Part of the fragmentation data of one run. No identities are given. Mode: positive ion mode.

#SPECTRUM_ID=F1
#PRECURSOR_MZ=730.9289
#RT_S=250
ProductMz  Intensity
87.0489    26
89.0645    81
117.0954   13
124.0844   39
133.0896   100
144.0801   12
146.0979   28
155.1025   27
177.1147   68
190.1238   12
199.1296   15
221.1432   32
243.1560   21
730.9205   15

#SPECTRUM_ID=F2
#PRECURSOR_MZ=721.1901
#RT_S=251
ProductMz  Intensity
87.0503    25
89.0650    96
102.0725   19
124.0852   57
133.0894   100
146.0976   29
155.1033   20
168.1126   42
177.1160   74
190.1245   17
199.1259   21
221.1411   46
243.1547   21
265.1623   39

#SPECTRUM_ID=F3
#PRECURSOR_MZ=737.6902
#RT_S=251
ProductMz  Intensity
80.0605    13
87.0480    20
89.0647    40
102.0713   10
117.0944   11
133.0893   100
146.0999   17
155.1029   11
166.0938   12
177.1163   46
188.1040   10
199.1314   17
221.1420   18
353.2250   9

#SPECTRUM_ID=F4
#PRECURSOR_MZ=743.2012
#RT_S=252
ProductMz  Intensity
80.0598    29
87.0491    30
89.0648    100
102.0733   29
117.0945   16
124.0849   29
133.0899   77
146.0966   45
155.1043   26
177.1146   79
199.1280   36
221.1387   39
243.1539   26
265.1685   35

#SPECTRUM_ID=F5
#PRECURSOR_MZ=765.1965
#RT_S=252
ProductMz  Intensity
80.0597    16
87.0490    19
89.0648    98
102.0705   16
124.0840   20
133.0900   100
155.1042   21
177.1154   93
199.1271   15
221.1396   38
243.1532   26
265.1626   28
763.6913   16
765.1927   41

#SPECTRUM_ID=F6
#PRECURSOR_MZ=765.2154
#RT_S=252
ProductMz  Intensity
87.0499    16
89.0647    58
102.0722   20
124.0842   23
133.0892   100
146.0968   18
155.1047   20
168.1109   13
177.1157   60
199.1275   24
212.1361   13
221.1399   35
243.1551   22
265.1651   21

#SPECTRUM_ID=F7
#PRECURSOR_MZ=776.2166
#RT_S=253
ProductMz  Intensity
87.0483    23
89.0644    95
117.0947   13
124.0851   29
133.0900   100
146.0977   22
155.1025   17
168.1097   14
177.1162   59
190.1210   14
199.1272   37
221.1409   38
243.1535   39
265.1691   18

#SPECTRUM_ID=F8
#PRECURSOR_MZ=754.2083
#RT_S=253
ProductMz  Intensity
87.0493    24
89.0654    62
102.0706   17
124.0845   18
133.0895   100
146.1003   20
155.1029   27
168.1132   20
177.1152   64
199.1258   20
221.1398   24
265.1670   20
309.1927   25
752.6934   15

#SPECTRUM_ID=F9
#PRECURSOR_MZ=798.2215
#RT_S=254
ProductMz  Intensity
80.0604    20
87.0489    28
89.0645    93
102.0749   22
117.0973   12
124.0859   15
133.0895   100
146.0962   12
155.1018   13
177.1131   65
199.1297   13
221.1426   39
243.1563   17
265.1676   12

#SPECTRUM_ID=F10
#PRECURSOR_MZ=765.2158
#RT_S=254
ProductMz  Intensity
80.0608    13
87.0499    20
89.0649    100
90.0672    10
102.0714   19
124.0860   25
133.0887   85
161.1189   14
168.1098   19
177.1141   62
190.1259   10
199.1297   36
221.1409   45
265.1662   17

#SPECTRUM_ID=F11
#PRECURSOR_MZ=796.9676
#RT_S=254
ProductMz  Intensity
80.0606    19
87.0481    19
89.0653    93
117.0953   21
124.0848   32
133.0892   100
146.0973   19
155.1021   17
168.1099   17
177.1151   69
199.1288   25
221.1416   51
243.1564   17
265.1653   26

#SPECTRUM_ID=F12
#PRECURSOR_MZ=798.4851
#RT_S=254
ProductMz  Intensity
87.0491    19
89.0649    56
102.0712   12
117.0947   18
124.0853   17
133.0891   100
146.0972   16
155.1006   13
168.1103   14
177.1145   68
199.1288   25
221.1406   42
243.1550   25
265.1661   23

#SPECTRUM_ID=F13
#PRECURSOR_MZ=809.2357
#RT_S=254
ProductMz  Intensity
80.0616    11
87.0488    19
89.0644    73
102.0713   16
117.0933   14
124.0849   27
133.0891   100
146.0985   11
155.0997   11
177.1141   60
199.1243   9
221.1408   37
243.1542   14
265.1651   15

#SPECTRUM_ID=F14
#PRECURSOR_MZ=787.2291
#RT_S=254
ProductMz  Intensity
87.0486    20
89.0638    68
102.0729   22
117.0949   12
124.0839   27
133.0900   100
146.0975   26
155.1026   20
177.1150   51
199.1281   28
221.1393   18
243.1545   20
265.1652   15
309.1995   13

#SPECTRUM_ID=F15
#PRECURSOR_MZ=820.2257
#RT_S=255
ProductMz  Intensity
87.0487    20
89.0646    62
102.0716   25
117.0952   11
124.0835   25
133.0896   100
146.0963   14
168.1089   13
177.1140   61
199.1264   11
221.1400   38
243.1498   11
265.1677   22
820.2139   30

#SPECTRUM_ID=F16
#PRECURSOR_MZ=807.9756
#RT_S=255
ProductMz  Intensity
87.0482    17
89.0644    65
102.0716   18
117.0937   14
124.0846   28
133.0884   100
146.0960   17
168.1092   18
175.0984   13
177.1143   82
199.1270   31
221.1400   44
243.1559   16
265.1677   27

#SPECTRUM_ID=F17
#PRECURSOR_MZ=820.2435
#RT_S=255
ProductMz  Intensity
87.0492    15
89.0642    71
102.0716   13
117.0942   18
124.0843   22
133.0889   100
146.0964   16
155.1009   22
177.1140   71
199.1275   37
221.1404   53
243.1525   29
265.1649   28
309.1895   12

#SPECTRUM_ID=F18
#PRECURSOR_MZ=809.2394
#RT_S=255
ProductMz  Intensity
87.0486    19
89.0641    63
102.0705   25
117.0940   18
124.0836   20
133.0898   100
146.0978   19
175.0962   12
177.1130   61
199.1264   21
221.1406   23
243.1530   19
265.1624   24
287.1773   13

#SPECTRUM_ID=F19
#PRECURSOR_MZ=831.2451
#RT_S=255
ProductMz  Intensity
87.0484    32
89.0642    95
102.0717   13
117.0919   16
124.0841   19
133.0892   100
155.1035   20
168.1080   23
177.1134   83
199.1258   26
221.1400   51
232.1318   15
243.1527   24
265.1657   22

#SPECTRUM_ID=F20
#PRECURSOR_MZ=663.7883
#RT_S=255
ProductMz  Intensity
80.0592    18
87.0490    19
89.0640    74
102.0719   26
117.0938   13
124.0841   27
133.0891   100
146.0968   27
155.1025   21
166.0920   12
168.1078   15
177.1140   62
199.1272   20
221.1394   29

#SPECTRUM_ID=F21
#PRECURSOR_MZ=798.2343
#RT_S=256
ProductMz  Intensity
87.0492    34
89.0645    83
102.0718   32
113.0632   12
124.0838   22
133.0884   100
144.0804   17
146.0988   13
177.1153   95
188.1065   14
199.1312   18
221.1409   27
243.1474   45
265.1677   21

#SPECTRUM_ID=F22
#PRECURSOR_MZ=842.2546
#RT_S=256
ProductMz  Intensity
87.0490    22
89.0637    72
117.0947   19
133.0886   100
146.0984   18
155.1010   17
168.1078   15
177.1145   87
199.1283   29
221.1402   43
243.1527   25
265.1646   24
309.1912   14
840.7426   14

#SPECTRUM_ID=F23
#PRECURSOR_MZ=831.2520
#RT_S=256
ProductMz  Intensity
87.0478    23
89.0637    81
102.0720   18
124.0847   21
131.0700   13
133.0892   100
146.0982   16
168.1122   17
177.1145   85
199.1260   21
221.1395   62
243.1541   26
265.1656   25
441.2708   10

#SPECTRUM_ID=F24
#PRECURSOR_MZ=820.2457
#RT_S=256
ProductMz  Intensity
87.0493    21
89.0644    75
102.0697   20
117.0937   29
124.0829   16
133.0891   100
155.1002   29
175.0972   21
177.1139   68
190.1211   20
221.1384   61
243.1530   27
265.1646   40
397.2426   15

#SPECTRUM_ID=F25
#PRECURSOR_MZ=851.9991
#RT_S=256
ProductMz  Intensity
87.0476    33
89.0637    100
102.0724   21
117.0950   24
124.0844   46
133.0895   97
146.0970   23
155.1024   24
168.1127   20
177.1138   96
190.1254   22
221.1400   46
243.1555   32
265.1656   38

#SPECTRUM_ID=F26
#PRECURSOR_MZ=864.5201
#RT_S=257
ProductMz  Intensity
87.0481    21
89.0642    67
102.0713   23
117.0946   15
124.0840   25
133.0888   100
146.0970   24
175.0985   14
177.1142   75
199.1273   23
221.1399   55
243.1536   19
265.1643   20
309.1939   18

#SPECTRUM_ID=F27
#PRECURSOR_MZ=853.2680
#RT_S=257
ProductMz  Intensity
80.0604    18
87.0479    24
89.0642    100
102.0714   36
113.0658   18
124.0841   33
133.0892   99
146.0965   16
168.1083   21
177.1154   79
199.1294   21
221.1405   46
243.1501   21
265.1698   37

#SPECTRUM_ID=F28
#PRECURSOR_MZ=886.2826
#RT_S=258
ProductMz  Intensity
87.0481    21
89.0645    85
117.0950   15
124.0844   23
133.0890   100
146.0965   20
155.1024   26
161.1198   16
177.1142   87
199.1258   20
221.1386   44
243.1536   21
265.1654   38
884.7686   19

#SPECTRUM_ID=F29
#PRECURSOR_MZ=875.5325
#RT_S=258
ProductMz  Intensity
87.0491    10
89.0643    68
117.0957   12
124.0838   20
131.0732   10
133.0897   100
146.0978   12
168.1103   10
177.1158   31
199.1301   13
221.1408   40
243.1509   10
265.1657   20
309.1910   10

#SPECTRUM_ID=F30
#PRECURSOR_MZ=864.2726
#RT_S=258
ProductMz  Intensity
87.0496    13
89.0642    100
102.0710   13
117.0949   17
124.0830   32
133.0897   89
146.0968   21
177.1139   46
199.1292   23
221.1387   41
243.1514   30
265.1635   21
287.1765   12
406.2542   12

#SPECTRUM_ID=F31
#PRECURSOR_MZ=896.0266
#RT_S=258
ProductMz  Intensity
80.0597    15
87.0491    16
89.0644    72
117.0952   17
124.0828   12
133.0891   100
146.0970   25
155.1013   13
177.1137   57
199.1283   12
221.1382   35
243.1531   28
265.1640   21
287.1772   12

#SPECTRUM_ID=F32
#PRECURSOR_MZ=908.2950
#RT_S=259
ProductMz  Intensity
87.0483    22
89.0649    69
117.0956   20
124.0831   12
133.0890   100
168.1094   15
177.1144   88
199.1241   22
221.1406   63
243.1531   15
265.1652   20
287.1786   13
309.1890   18
353.2093   11

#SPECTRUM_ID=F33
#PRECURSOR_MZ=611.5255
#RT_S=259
ProductMz  Intensity
80.0596    20
87.0488    18
89.0641    80
102.0718   33
124.0844   35
133.0890   100
144.0797   10
146.0969   31
155.1019   23
166.0923   13
168.1093   15
177.1144   64
199.1264   17
221.1393   27

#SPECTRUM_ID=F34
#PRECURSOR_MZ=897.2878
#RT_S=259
ProductMz  Intensity
80.0595    25
87.0473    17
89.0644    81
102.0721   26
124.0849   40
131.0728   12
133.0890   100
177.1128   65
199.1289   19
221.1381   46
243.1518   28
265.1668   33
309.1929   15
895.0307   12

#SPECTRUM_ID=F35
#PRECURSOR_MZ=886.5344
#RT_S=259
ProductMz  Intensity
80.0585    22
87.0510    25
89.0645    75
117.0946   24
124.0819   24
131.0742   12
133.0897   100
134.0956   18
175.1011   19
177.1113   49
199.1297   18
221.1388   31
223.1340   11
265.1665   24

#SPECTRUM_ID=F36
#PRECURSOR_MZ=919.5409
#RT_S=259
ProductMz  Intensity
87.0494    30
89.0643    70
102.0707   21
113.0647   15
124.0826   27
133.0897   100
155.1009   24
177.1139   58
221.1374   40
243.1525   30
265.1644   37
283.1742   15
917.7794   16
918.0395   17

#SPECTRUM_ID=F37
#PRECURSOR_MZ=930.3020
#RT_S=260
ProductMz  Intensity
87.0482    16
89.0634    63
117.0943   24
124.0833   20
131.0734   17
133.0887   100
177.1132   62
199.1274   23
221.1399   47
243.1523   24
265.1663   23
287.1758   14
441.2650   13
928.7855   16

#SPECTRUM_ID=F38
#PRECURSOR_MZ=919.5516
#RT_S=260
ProductMz  Intensity
87.0500    22
89.0637    100
102.0720   18
124.0823   23
133.0886   81
146.0960   21
168.1103   22
177.1136   65
199.1246   22
221.1385   44
243.1523   37
265.1632   27
287.1755   23
309.1851   19

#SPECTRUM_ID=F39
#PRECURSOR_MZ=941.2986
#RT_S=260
ProductMz  Intensity
89.0643    72
90.0667    14
102.0716   24
117.0961   15
124.0831   22
131.0715   17
133.0886   100
175.0994   14
177.1145   33
199.1256   29
221.1429   15
243.1550   30
939.5412   13
941.2849   50

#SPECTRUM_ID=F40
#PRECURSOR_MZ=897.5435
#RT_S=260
ProductMz  Intensity
80.0571    16
89.0653    56
124.0855   15
133.0880   100
146.1005   21
177.1124   41
199.1288   20
212.1323   19
221.1373   40
243.1493   20
265.1618   25
287.1858   14
309.1948   27
353.2080   24

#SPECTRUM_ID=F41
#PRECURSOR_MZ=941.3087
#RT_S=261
ProductMz  Intensity
80.0596    12
87.0460    15
89.0632    46
102.0702   35
133.0874   100
146.0950   12
157.0846   12
177.1130   44
199.1243   16
221.1348   12
243.1493   21
265.1618   14
916.2569   13
939.8035   11

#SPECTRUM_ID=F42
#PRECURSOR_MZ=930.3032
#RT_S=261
ProductMz  Intensity
89.0639    59
90.0705    19
102.0701   19
124.0839   36
131.0679   21
133.0870   100
155.1011   17
177.1110   61
221.1384   29
265.1707   19
287.1731   18
309.1833   26
353.2069   17
573.3318   16

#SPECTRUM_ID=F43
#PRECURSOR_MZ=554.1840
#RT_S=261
ProductMz  Intensity
80.0590    28
87.0475    18
89.0637    91
102.0708   38
124.0833   55
133.0881   100
144.0792   10
146.0962   38
155.1007   25
168.1079   17
177.1130   53
188.1039   11
199.1249   14
221.1374   20

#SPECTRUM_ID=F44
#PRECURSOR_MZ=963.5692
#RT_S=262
ProductMz  Intensity
80.0564    42
87.0476    15
89.0636    100
102.0688   22
124.0818   16
133.0855   86
155.0987   14
175.0987   20
177.1110   62
199.1252   22
219.1257   20
221.1377   35
243.1510   25
963.5616   57

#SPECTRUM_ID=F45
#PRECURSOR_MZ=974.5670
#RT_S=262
ProductMz  Intensity
87.0487    21
89.0635    100
117.0923   23
133.0874   97
175.0905   22
177.1122   59
190.1180   17
234.1416   23
265.1661   19
309.1719   23
529.3274   24
622.0090   18
970.6159   17
972.7993   17

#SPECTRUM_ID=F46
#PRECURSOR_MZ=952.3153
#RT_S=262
ProductMz  Intensity
89.0645    47
117.0953   21
124.0837   30
133.0867   100
177.1121   29
190.1208   13
221.1417   14
265.1713   20
309.1890   23
357.2694   14
368.2319   13
397.2325   14
679.3815   15
906.8051   14

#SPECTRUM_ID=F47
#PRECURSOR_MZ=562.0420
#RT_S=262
ProductMz  Intensity
80.0582    32
87.0479    20
89.0632    88
102.0706   55
124.0824   46
133.0876   100
144.0779   12
146.0943   44
155.1001   24
166.0911   17
168.1066   15
177.1119   68
199.1253   11
221.1383   21

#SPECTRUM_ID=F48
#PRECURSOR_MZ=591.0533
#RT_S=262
ProductMz  Intensity
80.0590    27
87.0472    20
89.0631    95
102.0709   39
124.0832   47
133.0877   100
144.0783   20
146.0955   27
155.0999   20
166.0914   25
177.1126   74
188.1033   23
199.1248   20
221.1386   18

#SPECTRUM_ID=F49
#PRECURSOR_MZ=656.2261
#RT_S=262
ProductMz  Intensity
80.0586    23
87.0475    17
89.0635    82
102.0700   28
124.0827   43
133.0875   100
146.0949   24
155.1012   16
166.0912   11
168.1076   17
177.1124   48
199.1245   18
221.1378   27
243.1499   12

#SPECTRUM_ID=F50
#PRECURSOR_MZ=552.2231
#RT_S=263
ProductMz  Intensity
80.0596    26
87.0478    19
89.0633    73
102.0705   48
124.0828   59
133.0872   100
146.0956   33
155.0992   22
168.1086   15
177.1119   67
221.1383   22
265.1645   12
529.2096   23
530.2095   12

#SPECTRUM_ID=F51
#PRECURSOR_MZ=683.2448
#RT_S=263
ProductMz  Intensity
80.0596    19
87.0488    17
89.0638    65
102.0713   34
117.0952   12
124.0837   43
131.0738   12
133.0891   100
146.0959   32
155.1004   17
166.0923   12
177.1141   70
199.1270   18
221.1403   22

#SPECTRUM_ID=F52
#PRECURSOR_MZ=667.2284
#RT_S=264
ProductMz  Intensity
80.0594    16
87.0480    15
89.0634    73
102.0710   28
124.0835   37
133.0888   100
146.0959   21
155.1022   23
166.0925   11
168.1094   15
177.1143   60
199.1263   15
221.1395   23
243.1533   13

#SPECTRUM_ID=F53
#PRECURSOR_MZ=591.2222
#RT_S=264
ProductMz  Intensity
80.0598    22
87.0490    19
89.0649    73
102.0723   47
117.0942   9
124.0843   40
133.0891   100
144.0802   9
146.0970   37
155.1031   24
168.1102   23
177.1145   55
199.1277   25
221.1405   21

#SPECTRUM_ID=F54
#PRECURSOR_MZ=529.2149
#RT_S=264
ProductMz  Intensity
80.0602    45
87.0485    25
89.0639    71
102.0723   66
124.0849   46
133.0888   100
146.0968   49
155.1025   18
168.1078   14
175.0891   13
177.1144   50
199.1289   13
221.1449   19
233.7907   15

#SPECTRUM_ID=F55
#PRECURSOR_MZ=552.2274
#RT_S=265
ProductMz  Intensity
89.0648    75
102.0729   30
124.0851   55
133.0897   100
144.0822   17
146.0989   33
155.1037   20
166.0930   16
168.1094   18
177.1147   36
210.1194   16
413.2373   19
511.2043   17
529.2147   76

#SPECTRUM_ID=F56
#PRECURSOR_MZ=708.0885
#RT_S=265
ProductMz  Intensity
80.0604    22
87.0486    28
89.0648    79
102.0723   37
117.0935   19
124.0849   46
133.0900   100
146.0968   35
155.1003   40
168.1100   30
177.1141   75
190.1210   24
199.1275   18
221.1396   42

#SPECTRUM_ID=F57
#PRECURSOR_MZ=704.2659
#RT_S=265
ProductMz  Intensity
80.0605    12
89.0653    71
102.0717   36
117.0963   18
124.0847   46
133.0894   100
146.0944   23
155.1033   16
168.1103   28
177.1151   47
190.1235   12
199.1284   27
221.1392   22
644.0075   12

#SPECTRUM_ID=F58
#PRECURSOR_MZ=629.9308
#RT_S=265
ProductMz  Intensity
80.0605    38
87.0492    28
89.0641    95
102.0722   45
124.0847   47
133.0895   100
144.0823   16
146.0972   29
155.1022   28
166.0926   17
177.1147   76
188.1073   18
199.1277   21
221.1403   29

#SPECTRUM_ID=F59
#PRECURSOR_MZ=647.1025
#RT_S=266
ProductMz  Intensity
80.0590    16
87.0506    13
89.0645    96
102.0729   34
124.0844   28
133.0898   100
146.0983   22
155.1001   14
166.0943   18
168.1102   19
177.1155   84
199.1293   26
221.1403   22
644.0184   31

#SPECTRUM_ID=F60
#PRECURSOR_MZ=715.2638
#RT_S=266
ProductMz  Intensity
87.0499    15
89.0640    62
124.0854   39
133.0896   100
146.1010   20
166.0945   14
168.1140   14
175.0920   22
177.1134   67
188.1085   14
190.1205   19
199.1281   41
210.1176   16
221.1393   30

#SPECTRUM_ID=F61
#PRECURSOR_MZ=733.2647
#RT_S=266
ProductMz  Intensity
87.0481    21
89.0643    80
102.0719   37
117.0951   14
124.0854   42
133.0892   100
144.0796   26
146.0987   23
175.0972   15
177.1157   66
199.1273   22
221.1408   31
287.1657   16
309.1938   15

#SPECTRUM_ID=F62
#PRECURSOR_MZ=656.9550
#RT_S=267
ProductMz  Intensity
87.0507    20
89.0651    84
102.0722   49
124.0827   25
133.0890   100
146.0977   54
168.1126   17
177.1153   52
188.1077   31
190.1260   18
199.1279   17
207.0549   17
221.1384   35
262.1288   18

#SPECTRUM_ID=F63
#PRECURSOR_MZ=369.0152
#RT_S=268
ProductMz  Intensity
76.9773    50
145.0211   50
160.0056   66
229.9235   68
229.9874   85
245.9404   53
246.9265   60
247.9397   100
307.9383   56
308.9627   55
345.8656   53
349.0027   69
350.0067   71
358.0193   50

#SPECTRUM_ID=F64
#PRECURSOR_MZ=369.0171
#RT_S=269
ProductMz  Intensity
145.0058   34
184.9243   42
194.0288   35
203.8216   38
206.0449   35
211.9608   35
247.9316   58
248.9225   35
319.0963   41
344.0976   40
348.8143   34
349.0042   59
351.2178   38
369.0218   100

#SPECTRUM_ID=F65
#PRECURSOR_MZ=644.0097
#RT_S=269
ProductMz  Intensity
87.0472    15
89.0632    40
124.0839   19
133.0892   65
146.0958   24
155.1039   12
177.1127   28
188.1091   11
210.1225   9
232.1328   9
262.1241   8
641.0030   10
641.5125   9
644.0098   100

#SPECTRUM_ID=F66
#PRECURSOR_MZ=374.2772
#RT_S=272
ProductMz  Intensity
143.0875   5
145.1046   7
159.1182   10
171.1185   6
213.1654   7
227.1810   7
239.1823   14
245.1579   7
247.1720   6
254.2029   12
337.2563   6
355.2640   100
356.2675   39
374.2784   11

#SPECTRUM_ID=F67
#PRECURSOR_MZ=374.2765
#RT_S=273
ProductMz  Intensity
145.1042   13
159.1204   9
171.1198   7
183.1218   6
185.1400   7
211.1492   7
213.1638   9
215.1862   10
239.1826   16
254.2042   7
337.2500   14
355.2635   100
356.2698   37
357.2746   8

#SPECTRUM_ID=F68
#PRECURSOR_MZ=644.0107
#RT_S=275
ProductMz  Intensity
89.0630    19
102.0725   31
124.0831   17
133.0881   23
146.0979   21
160.9837   8
177.1151   20
188.0667   8
326.6823   8
357.2332   8
638.1631   8
641.7097   9
641.9751   9
644.0140   100

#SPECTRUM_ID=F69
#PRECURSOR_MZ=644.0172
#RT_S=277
ProductMz  Intensity
80.0600    8
87.0473    9
133.0864   24
146.0981   14
177.1163   15
233.7898   8
279.1857   11
402.9029   11
602.0250   14
622.0602   8
641.2797   10
641.4415   8
641.5109   19
644.0148   100

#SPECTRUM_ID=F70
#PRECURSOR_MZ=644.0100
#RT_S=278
ProductMz  Intensity
80.0650    12
102.0708   9
177.1172   12
220.8141   9
243.1566   9
267.1806   9
293.2039   9
335.1172   9
347.9393   8
359.2317   9
532.2836   8
618.8432   8
622.0295   13
644.0119   100

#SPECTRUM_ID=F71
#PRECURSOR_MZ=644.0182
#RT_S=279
ProductMz  Intensity
87.0497    10
89.0629    13
133.0910   8
144.0841   6
146.0959   6
168.1105   14
199.1315   6
251.8116   5
370.1494   6
598.4932   7
602.0349   10
622.0262   9
641.0096   20
644.0103   100

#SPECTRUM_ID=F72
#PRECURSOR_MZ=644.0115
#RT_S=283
ProductMz  Intensity
124.0814   6
134.0974   7
177.0605   7
263.1024   6
265.1474   7
290.8166   9
391.9658   11
544.9987   12
582.0746   7
594.9143   10
608.4385   10
640.0210   7
642.2073   7
644.0143   100

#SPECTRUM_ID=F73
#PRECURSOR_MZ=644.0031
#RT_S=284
ProductMz  Intensity
102.0768   6
133.0906   12
219.7888   5
232.1294   4
275.1500   5
287.1610   4
458.4227   5
533.1816   4
567.0096   5
590.2126   4
602.0183   5
641.0333   4
641.9063   4
644.0092   100

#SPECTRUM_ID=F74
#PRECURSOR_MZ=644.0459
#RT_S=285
ProductMz  Intensity
89.0629    79
147.1057   66
176.1087   64
177.1159   100
240.7900   57
285.0686   74
299.0006   66
314.6845   77
319.8879   60
366.1257   77
524.0107   57
602.0134   74
641.0062   100
641.5118   96

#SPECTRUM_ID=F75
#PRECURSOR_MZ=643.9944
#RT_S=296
ProductMz  Intensity
178.9342   27
221.1450   29
265.1762   29
286.9455   30
415.0409   27
433.2037   36
454.0626   31
471.7363   27
487.2480   30
516.2734   30
598.0171   27
602.0382   29
613.3660   34
641.0065   100

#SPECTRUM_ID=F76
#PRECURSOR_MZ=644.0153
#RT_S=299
ProductMz  Intensity
166.0046   6
280.1578   5
314.9567   5
322.2028   7
368.3335   6
434.2326   6
455.9988   6
539.0437   6
594.9893   6
601.9999   6
624.0405   7
635.1771   6
640.9931   10
644.0101   100

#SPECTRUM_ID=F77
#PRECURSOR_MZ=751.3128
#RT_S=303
ProductMz  Intensity
89.0653    8
249.0238   7
310.8499   6
344.0768   5
355.0976   6
361.9103   5
437.1933   100
438.1986   40
439.2001   11
444.1193   6
498.5821   5
615.0289   7
624.6149   7
642.9982   6

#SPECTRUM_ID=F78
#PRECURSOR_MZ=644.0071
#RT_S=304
ProductMz  Intensity
133.0848   10
177.1152   10
217.1440   6
232.1323   7
292.1675   6
337.6537   6
375.8813   7
437.1881   7
464.2297   6
511.1343   7
588.9859   6
598.6030   7
604.2956   6
644.0130   100

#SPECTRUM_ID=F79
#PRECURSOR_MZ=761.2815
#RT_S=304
ProductMz  Intensity
184.0769   8
241.1371   10
271.1498   7
287.1375   8
299.1381   100
300.1499   22
301.1461   6
457.1733   10
458.1702   6
475.1671   81
476.1696   16
583.2620   8
585.9512   6
645.9710   6

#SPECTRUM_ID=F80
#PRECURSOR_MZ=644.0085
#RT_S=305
ProductMz  Intensity
90.0700    9
388.0167   10
518.6973   8
555.1487   8
562.0302   7
570.9916   9
577.0217   12
587.1958   9
597.0975   9
601.0307   11
612.0948   12
613.5195   8
622.0234   10
644.0127   100

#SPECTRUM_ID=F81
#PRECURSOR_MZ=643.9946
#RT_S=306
ProductMz  Intensity
89.0626    80
152.0317   89
177.1215   100
299.1423   74
304.1142   80
317.9602   89
335.0034   80
398.8562   89
453.0639   77
527.5054   97
529.9270   80
550.9362   94
614.1248   86
623.7510   83

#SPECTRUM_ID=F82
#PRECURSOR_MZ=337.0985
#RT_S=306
ProductMz  Intensity
142.9535   25
185.0415   28
191.0422   31
223.1078   20
244.9897   33
249.0721   37
256.0179   22
290.9162   28
293.0030   24
305.0283   24
321.1860   22
321.2325   40
331.2129   100
332.2498   22

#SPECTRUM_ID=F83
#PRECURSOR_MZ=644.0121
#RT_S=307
ProductMz  Intensity
168.8578   4
235.9082   4
299.9140   4
338.0006   4
342.1774   4
348.4058   4
397.0519   4
578.9257   4
584.0259   4
598.0026   4
603.0100   6
640.9995   11
641.7466   5
644.0102   100

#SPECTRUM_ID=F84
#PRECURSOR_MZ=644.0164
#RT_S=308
ProductMz  Intensity
133.0892   7
177.1096   8
205.1431   7
207.9895   6
232.9982   7
263.0280   7
336.9347   9
395.8224   8
475.1587   7
567.4630   6
602.0178   16
637.5825   7
641.0095   8
644.0102   100

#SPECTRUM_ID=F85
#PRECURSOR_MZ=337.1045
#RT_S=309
ProductMz  Intensity
83.0318    6
118.0040   7
157.0445   7
194.9398   6
195.9978   6
209.1227   11
228.9118   8
262.1170   8
273.0728   8
286.9457   6
303.9600   6
334.9910   6
335.1582   6
337.1071   100

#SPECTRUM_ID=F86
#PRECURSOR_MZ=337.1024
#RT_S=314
ProductMz  Intensity
99.9929    10
132.9976   8
157.1037   8
180.8905   7
210.9996   8
245.0339   11
285.2567   8
292.0915   9
301.1617   7
313.2219   9
316.1403   8
330.9151   7
335.1891   8
337.1060   100

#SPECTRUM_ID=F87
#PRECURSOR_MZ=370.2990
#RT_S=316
ProductMz  Intensity
129.0805   46
186.9633   50
188.1309   41
188.9218   50
189.0124   40
206.9300   43
234.9217   56
268.2592   96
281.1398   56
298.0056   47
348.0046   100
350.0103   40
359.0172   41
361.0688   44

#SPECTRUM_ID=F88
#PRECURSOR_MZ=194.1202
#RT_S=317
ProductMz  Intensity
99.9911    7
108.0593   10
132.9738   6
135.0462   12
149.0612   8
150.0138   5
161.0139   7
175.1067   6
183.0338   15
188.9782   5
194.1212   100

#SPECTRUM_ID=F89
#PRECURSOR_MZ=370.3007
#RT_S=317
ProductMz  Intensity
120.9823   75
165.9680   39
229.9150   43
243.9490   71
245.0751   38
247.9328   55
268.0522   49
273.2228   38
313.9415   100
328.9954   51
340.0144   64
349.0111   76
363.2302   46
368.2816   74

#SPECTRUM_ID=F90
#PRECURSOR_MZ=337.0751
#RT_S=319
ProductMz  Intensity
115.0376   55
152.0669   61
179.0619   48
191.0824   50
247.1198   57
252.0284   46
265.1330   50
294.0627   48
303.2164   70
314.0534   48
319.2027   61
331.2185   100
335.0523   79
335.2258   63

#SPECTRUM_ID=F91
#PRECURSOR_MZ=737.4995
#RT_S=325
ProductMz  Intensity
263.0356   2
317.9369   2
359.0079   2
533.9836   2
554.6821   2
622.0275   2
629.1808   2
670.0374   2
674.9162   2
688.1701   2
700.0618   2
713.1875   2
716.0974   2
737.5052   100

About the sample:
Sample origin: Homo sapiens
Instrument: impact
Time: day 6
Extract: ethanol-water (9:1)
Material: feces
Method: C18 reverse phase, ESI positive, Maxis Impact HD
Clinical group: healthy
Study: Malawi Legume Study
Repository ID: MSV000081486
